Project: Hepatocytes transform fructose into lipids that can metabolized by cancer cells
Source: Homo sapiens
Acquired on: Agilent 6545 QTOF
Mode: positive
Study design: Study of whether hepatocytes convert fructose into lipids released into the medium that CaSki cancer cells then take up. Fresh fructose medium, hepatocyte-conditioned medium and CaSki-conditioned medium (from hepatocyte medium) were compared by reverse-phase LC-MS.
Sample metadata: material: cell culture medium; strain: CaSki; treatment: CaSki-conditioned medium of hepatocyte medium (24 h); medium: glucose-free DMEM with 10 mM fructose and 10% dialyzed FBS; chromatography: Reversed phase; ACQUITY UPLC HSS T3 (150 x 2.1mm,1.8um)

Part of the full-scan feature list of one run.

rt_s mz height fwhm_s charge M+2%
184 487.4 2.2e3 8 - -
185 399.2 8.4e2 8 - -
186 264.2 1.0e3 5 - -
186 334.2 8.1e2 5 - -
186 486.3 8.4e2 8 - -
187 500.3 8.5e2 8 - -
189 159.0 3.8e3 312 - -
190 268.3 1.0e3 7 - -
191 371.3 2.5e3 5 1 -
194 748.8 1.5e3 7 - -
199 199.0 4.9e3 502 - -
199 206.2 7.7e2 7 - -
199 286.3 1.2e3 10 - -
201 848.5 8.1e2 14 - -
201 515.4 9.4e2 7 - -
201 804.5 9.2e2 14 - -
202 726.8 1.3e3 179 - -
202 1122.7 8.9e2 213 - -
206 284.3 1.4e3 10 - -
207 760.5 8.8e2 14 1 -
209 374.9 2.3e3 250 - -
211 748.8 1.4e3 18 - -
212 483.4 8.3e2 7 1 -
213 1100.8 8.2e2 192 - -
213 704.5 8.6e2 9 - -
214 515.4 1.5e3 4 - -
217 660.5 9.0e2 12 1 -
218 515.4 2.9e3 14 1 -
218 314.3 2.1e3 8 - -
218 501.4 1.8e3 15 - -
219 268.3 1.2e3 9 - -
220 616.5 1.1e3 10 1 -
222 529.4 1.2e3 15 - -
222 284.3 8.3e2 8 - -
223 946.8 1.0e3 349 - -
226 572.4 1.7e3 10 1 -
226 748.8 1.3e3 9 - -
226 924.8 1.1e3 116 - -
227 332.3 1.0e3 9 1 -
230 528.4 2.2e3 8 - -
